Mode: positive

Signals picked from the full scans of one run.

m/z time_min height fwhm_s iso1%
182.961 15.94 3.3e1 3 -
555.507 15.94 2.8e1 10 -
712.416 15.94 2.7e1 5 -
401.281 15.94 2.3e1 7 -
905.492 15.95 4.9e1 12 -
563.446 15.95 3.7e1 5 -
146.978 15.95 3.4e1 5 -
675.416 15.95 3.3e1 5 -
142.095 15.95 2.8e1 22 -
316.197 15.96 6.2e1 3 -
665.394 15.96 5.8e1 2 -
634.411 15.96 5.0e1 4 -
381.234 15.96 4.3e1 4 -
832.461 15.96 4.2e1 5 -
170.095 15.96 3.5e1 15 -
1021.484 15.96 2.5e1 6 -
601.422 15.97 7.9e1 8 -
624.288 15.97 6.7e1 7 -
435.280 15.97 6.6e1 6 34
102.072 15.97 5.6e1 13 -
574.487 15.97 5.4e1 9 -
616.408 15.97 5.4e1 3 -
343.218 15.97 4.4e1 3 -
621.258 15.97 4.1e1 8 -
692.441 15.97 3.1e1 4 -
695.408 15.97 2.9e1 2 -
655.263 15.97 2.5e1 5 -
690.456 15.97 1.0e2 8 50
599.404 15.97 9.3e1 5 -
649.402 15.97 6.3e1 7 -
486.250 15.97 5.4e1 14 51
705.435 15.97 4.8e1 17 -
291.189 15.97 3.7e1 4 -
315.188 15.97 3.5e1 7 -
452.283 15.97 3.2e1 3 -
333.203 15.97 2.6e1 5 -
633.408 15.98 9.9e1 6 -
906.550 15.98 9.3e1 11 52
940.583 15.98 9.3e1 14 -
865.467 15.98 7.3e1 15 -
688.438 15.98 5.8e1 5 -
451.278 15.98 4.6e1 4 -
860.521 15.98 4.6e1 4 -
804.526 15.98 4.1e1 7 -
608.300 15.98 3.9e1 3 -
399.251 15.98 3.7e1 4 -
384.261 15.98 3.1e1 6 -
906.560 15.99 8.2e1 11 -
665.386 15.99 7.7e1 2 -
622.268 15.99 7.0e1 5 -
547.419 15.99 5.9e1 13 -
648.406 15.99 4.4e1 4 -
927.500 15.99 3.8e1 10 -
415.242 15.99 3.0e1 3 -
682.377 15.99 2.4e1 4 -
911.527 16.00 1.0e2 17 63
831.468 16.00 8.6e1 12 -
678.413 16.00 2.8e1 4 -
706.436 16.00 2.7e1 5 -
271.269 16.00 2.7e1 5 -
871.493 16.01 9.3e1 14 -
935.607 16.01 6.4e1 8 -
960.652 16.01 5.6e1 7 -
826.505 16.01 5.5e1 11 -
959.633 16.01 2.6e1 5 -
531.392 16.02 4.3e1 7 -
468.376 16.02 2.6e1 5 -
732.495 16.02 2.5e1 5 -
758.553 16.02 7.6e1 11 -
574.477 16.02 7.1e1 16 -
912.516 16.02 6.8e1 4 -
367.276 16.02 6.0e1 2 -
960.635 16.02 5.5e1 16 -
177.049 16.02 4.6e1 7 -
426.388 16.02 4.5e1 6 -
832.469 16.02 3.5e1 6 -
676.449 16.02 2.6e1 8 -
262.250 16.02 2.5e1 5 -
620.256 16.02 2.3e1 3 -
313.265 16.03 9.7e1 8 -
507.398 16.03 5.6e1 6 -
112.013 16.03 5.0e1 7 -
188.957 16.03 4.4e1 16 -
730.489 16.04 8.8e1 10 -
467.367 16.04 5.1e1 8 -
907.564 16.04 3.7e1 4 -
314.273 16.04 2.9e1 5 -
888.496 16.04 2.9e1 8 -
142.097 16.04 2.9e1 4 -
293.279 16.04 2.4e1 5 -
811.491 16.05 3.3e1 3 -
392.284 16.05 2.9e1 5 -
1023.497 16.05 2.8e1 4 -
146.980 16.06 3.5e1 25 -
384.367 16.07 2.7e1 4 -
927.514 16.07 2.5e1 3 -
783.562 16.08 7.0e1 4 -
673.408 16.08 4.6e1 5 -
648.407 16.08 2.9e1 4 -
690.450 16.08 9.3e1 10 -
143.958 16.08 3.6e1 9 -
649.393 16.09 3.9e1 3 -
663.396 16.09 2.6e1 5 -
954.564 16.10 7.2e1 4 -
715.468 16.10 4.8e1 9 -
142.095 16.10 3.5e1 15 -
381.240 16.10 3.3e1 5 -
608.299 16.11 4.5e1 5 -
146.982 16.11 3.1e1 5 -
579.400 16.11 2.6e1 6 -
802.522 16.12 4.7e1 8 -
711.389 16.12 3.7e1 11 -
784.566 16.12 3.7e1 7 -
616.418 16.12 2.8e1 4 -
229.134 16.13 5.2e1 8 -
633.404 16.13 4.1e1 8 -
190.954 16.13 3.4e1 8 -
711.371 16.13 4.3e1 6 -
559.878 16.13 2.7e1 3 -
804.537 16.14 4.2e1 7 -
731.480 16.14 4.1e1 4 -
188.957 16.14 3.4e1 7 -
686.390 16.14 2.8e1 5 -
382.237 16.14 2.8e1 7 -
649.406 16.14 2.8e1 7 -
383.360 16.15 6.1e1 7 -
243.880 16.15 2.5e1 9 -
562.356 16.15 2.4e1 5 -
647.374 16.16 2.9e1 7 -
317.205 16.17 4.7e1 10 -
618.417 16.17 3.0e1 2 -
557.400 16.17 2.8e1 5 -
315.189 16.17 2.6e1 6 -
675.435 16.18 5.7e1 10 -
585.417 16.18 5.0e1 4 -
540.344 16.18 2.4e1 5 -
392.271 16.18 2.3e1 4 -
601.417 16.19 8.9e1 10 -
755.505 16.19 7.4e1 12 -
599.399 16.19 6.2e1 9 -
585.426 16.19 5.7e1 4 -
584.407 16.19 5.1e1 4 -
567.411 16.19 5.0e1 4 59
705.445 16.19 2.9e1 6 -
581.396 16.19 2.9e1 3 -
419.293 16.19 2.7e1 5 -
171.147 16.19 2.6e1 15 -
566.405 16.19 2.5e1 3 -
730.487 16.19 5.4e1 6 -
583.411 16.19 5.2e1 6 -
537.864 16.19 3.0e1 6 -
273.160 16.19 2.6e1 4 -
570.499 16.20 7.5e1 8 -
675.427 16.20 4.9e1 3 -
401.277 16.20 3.0e1 5 -
757.540 16.21 8.8e1 4 -
686.412 16.21 3.6e1 4 -
124.086 16.21 2.5e1 17 -
695.373 16.22 5.6e1 3 -
592.497 16.22 4.3e1 5 -
770.486 16.22 2.8e1 5 -
190.954 16.23 3.7e1 4 -
177.051 16.23 3.5e1 13 -
170.091 16.23 3.2e1 12 -
571.494 16.23 2.8e1 4 -
391.274 16.24 4.4e1 8 -
650.427 16.24 3.8e1 4 -
515.852 16.24 2.6e1 7 -
738.542 16.24 5.3e1 4 -
513.366 16.24 2.9e1 5 -
336.318 16.24 2.9e1 4 -
182.187 16.25 3.3e1 6 -
170.094 16.25 3.0e1 5 -
664.294 16.29 5.1e1 5 -
612.416 16.29 5.0e1 4 -
661.258 16.29 4.6e1 6 -
1263.567 16.29 3.9e1 3 -
1319.493 16.29 2.4e1 4 -
643.277 16.30 7.7e1 5 -
581.228 16.30 7.4e1 6 54
713.176 16.30 5.7e1 6 39
626.271 16.30 4.9e1 7 -
1251.505 16.30 4.6e1 3 -
704.262 16.30 3.9e1 6 -
283.138 16.30 3.6e1 3 -
389.122 16.30 3.5e1 6 -
727.256 16.30 3.1e1 4 -
650.275 16.30 3.1e1 4 -
520.194 16.30 2.4e1 5 -
712.287 16.30 9.9e1 5 -
610.878 16.30 9.4e1 6 -
696.292 16.30 9.2e1 6 -
662.281 16.30 7.8e1 6 -
721.262 16.30 7.8e1 5 38
1261.546 16.30 7.7e1 4 88
707.282 16.30 7.5e1 4 -
680.294 16.30 6.5e1 6 -
612.544 16.30 6.1e1 4 -
670.267 16.30 5.9e1 6 -
713.281 16.30 5.7e1 5 -
710.279 16.30 5.7e1 6 -
1247.561 16.30 5.5e1 5 -
686.270 16.30 5.3e1 6 -
751.159 16.30 4.8e1 6 -
697.280 16.30 4.6e1 5 -
644.266 16.30 3.7e1 5 -
739.277 16.30 3.4e1 4 -
320.132 16.30 3.4e1 3 51
737.259 16.30 3.3e1 5 -
649.302 16.30 2.9e1 4 -
1321.470 16.30 2.8e1 5 -
506.188 16.30 2.7e1 5 -
105.954 16.30 2.5e1 72 -
921.682 16.30 2.3e1 8 -
688.268 16.31 8.0e1 5 -
1245.551 16.31 7.7e1 5 -
257.125 16.31 6.5e1 5 -
728.279 16.31 6.4e1 5 -
723.275 16.31 6.2e1 6 -
1279.555 16.31 4.6e1 4 -
1227.538 16.31 4.3e1 4 97
745.273 16.31 3.5e1 3 -
1277.545 16.31 3.2e1 4 83
744.288 16.31 3.1e1 3 -
659.276 16.32 7.5e1 5 -
1258.550 16.32 6.0e1 5 -
729.275 16.32 5.2e1 6 -
664.306 16.32 4.8e1 7 -
627.277 16.32 4.7e1 3 -
881.604 16.32 3.7e1 4 -
735.258 16.32 3.3e1 5 -
789.510 16.32 2.7e1 5 -
717.267 16.33 7.1e1 5 54
920.669 16.33 3.5e1 7 -
741.282 16.33 2.6e1 5 -
731.274 16.34 2.7e1 4 -
876.656 16.35 6.4e1 7 -
557.412 16.35 6.6e1 4 -
674.432 16.35 5.1e1 6 -
736.477 16.35 4.9e1 3 -
782.557 16.36 5.5e1 11 -
1015.453 16.36 4.5e1 5 41
837.587 16.36 3.7e1 5 -
953.585 16.36 2.8e1 5 -
541.386 16.37 9.3e1 4 45
335.252 16.37 8.9e1 5 -
501.349 16.37 8.9e1 5 34
307.220 16.37 8.3e1 5 -
567.428 16.37 8.2e1 5 -
461.318 16.37 6.2e1 5 34
901.508 16.37 6.0e1 6 -
954.593 16.37 5.0e1 6 -
894.495 16.37 4.4e1 4 43
736.492 16.37 3.5e1 6 -
690.444 16.37 3.4e1 7 -
921.456 16.37 3.4e1 6 -
718.565 16.37 3.3e1 5 -
899.435 16.37 3.0e1 2 -
841.391 16.37 2.8e1 5 -
905.479 16.38 1.0e2 5 62
860.483 16.38 9.9e1 6 54
832.632 16.38 8.8e1 6 47
781.544 16.38 8.6e1 8 -
820.457 16.38 8.3e1 6 -
825.418 16.38 7.5e1 6 49
865.455 16.38 7.1e1 6 60
714.459 16.38 4.6e1 7 -
1015.438 16.38 4.0e1 5 -
712.445 16.38 3.9e1 6 -
882.442 16.38 3.8e1 3 -
479.327 16.38 2.7e1 4 -
820.467 16.39 8.0e1 7 57
854.473 16.39 5.3e1 3 45
859.428 16.39 5.1e1 4 -
672.420 16.39 3.8e1 7 -
182.186 16.39 2.7e1 21 -
788.601 16.40 8.6e1 6 54
146.980 16.40 3.4e1 6 -
881.429 16.40 2.5e1 4 -
754.508 16.41 5.7e1 4 -
755.491 16.41 3.5e1 5 -
717.563 16.41 8.5e1 10 -
591.482 16.42 3.6e1 9 -
886.534 16.42 3.0e1 7 -
102.073 16.43 8.6e1 24 -
793.547 16.43 3.3e1 3 -
744.574 16.44 9.1e1 6 48
937.574 16.44 4.1e1 11 -
749.529 16.44 4.1e1 5 55
263.236 16.44 2.5e1 3 -
953.557 16.44 2.4e1 3 -
295.256 16.45 5.6e1 4 -
190.958 16.45 3.5e1 4 -
756.547 16.46 5.1e1 2 -
714.467 16.46 4.2e1 4 -
146.977 16.46 3.4e1 2 -
673.275 16.46 2.8e1 6 -
105.954 16.46 2.7e1 63 -
108.905 16.46 8.9e1 40 -
391.279 16.46 4.7e1 10 -
650.273 16.46 2.4e1 3 -
273.162 16.46 2.3e1 11 -
700.550 16.47 8.8e1 6 41
149.020 16.47 4.7e1 9 -
754.496 16.47 3.7e1 5 64
591.491 16.47 3.5e1 5 -
933.617 16.47 3.3e1 3 -
745.575 16.47 3.3e1 3 -
229.135 16.50 3.5e1 11 -
661.480 16.50 3.2e1 4 -
440.350 16.50 2.4e1 10 -
781.555 16.50 2.3e1 3 -
142.096 16.52 4.9e1 14 -
579.250 16.52 3.9e1 5 -
657.527 16.52 3.8e1 7 -
338.277 16.52 3.3e1 4 -
170.092 16.52 3.3e1 16 -
190.955 16.52 4.3e1 15 -
717.560 16.52 2.6e1 4 46
613.499 16.53 5.0e1 6 -
188.959 16.53 4.0e1 6 -
937.591 16.53 3.1e1 4 -
617.442 16.53 3.1e1 5 -
177.048 16.53 3.1e1 4 -
622.279 16.54 3.4e1 7 -
181.119 16.54 2.8e1 8 -
612.495 16.55 7.1e1 6 -
884.530 16.56 4.1e1 11 -
762.501 16.56 4.0e1 3 -
573.432 16.56 3.4e1 7 -
190.958 16.57 3.2e1 3 -
445.303 16.57 5.6e1 3 -
621.263 16.57 3.0e1 10 -
435.141 16.58 6.4e1 6 25
886.549 16.58 5.6e1 12 -
367.219 16.58 3.2e1 7 -
437.143 16.59 7.2e1 8 -
524.446 16.59 5.3e1 6 -
171.145 16.59 2.9e1 6 -
885.541 16.61 8.5e1 16 -
367.225 16.61 2.6e1 7 -
750.506 16.65 7.7e1 4 38
103.956 16.65 5.4e1 88 -
261.141 16.65 3.7e1 5 -
571.428 16.66 6.4e1 3 -
572.424 16.66 2.8e1 6 -
167.030 16.67 8.2e1 4 16
885.534 16.68 6.4e1 6 -
147.062 16.68 3.8e1 4 -
241.178 16.68 3.3e1 4 -
142.096 16.69 5.8e1 23 -
129.053 16.70 6.6e1 5 16
111.043 16.70 3.9e1 6 -
259.186 16.72 7.6e1 6 -
177.054 16.73 3.0e1 6 -
190.956 16.73 3.7e1 23 -
440.354 16.74 2.5e1 11 -
105.952 16.75 2.3e1 8 -
177.051 16.83 2.8e1 12 -
279.150 16.85 2.5e1 3 -
559.429 16.89 6.9e1 3 -
743.453 16.89 3.6e1 2 -
102.073 16.90 6.9e1 29 -
170.094 16.90 2.8e1 6 -
611.173 16.91 2.6e1 3 -
743.431 16.93 6.6e1 4 -
608.289 16.94 6.0e1 10 -
800.465 16.94 5.2e1 5 61
759.398 16.94 3.9e1 2 -
754.460 16.94 2.7e1 3 -
699.432 16.95 4.5e1 4 -
686.428 16.95 3.3e1 3 -
559.398 16.95 3.3e1 6 -
741.465 16.95 2.4e1 2 -
747.495 16.95 1.0e2 4 47
778.535 16.95 8.7e1 6 -
645.389 16.95 5.5e1 8 58
685.421 16.95 4.2e1 6 -
589.440 16.95 3.1e1 3 -
233.183 16.96 5.8e1 6 -
926.577 16.96 4.9e1 5 -
826.537 16.97 9.6e1 5 62
848.570 16.97 8.8e1 3 -
834.565 16.97 7.7e1 3 64
836.551 16.97 3.8e1 5 -
614.444 16.97 3.6e1 3 -
595.424 16.97 3.1e1 3 -
305.209 16.97 3.1e1 4 -
626.469 16.97 2.8e1 5 -
353.263 16.97 2.7e1 5 -
779.540 16.98 6.1e1 5 38
583.425 16.98 5.4e1 4 -
475.335 16.98 4.7e1 6 -
543.385 16.98 3.6e1 7 -
623.374 16.98 3.5e1 5 -
489.352 16.98 3.2e1 9 -
215.176 16.98 2.5e1 3 -
788.515 16.99 9.7e1 5 -
1084.831 16.99 8.9e1 4 96
741.454 16.99 3.4e1 3 -
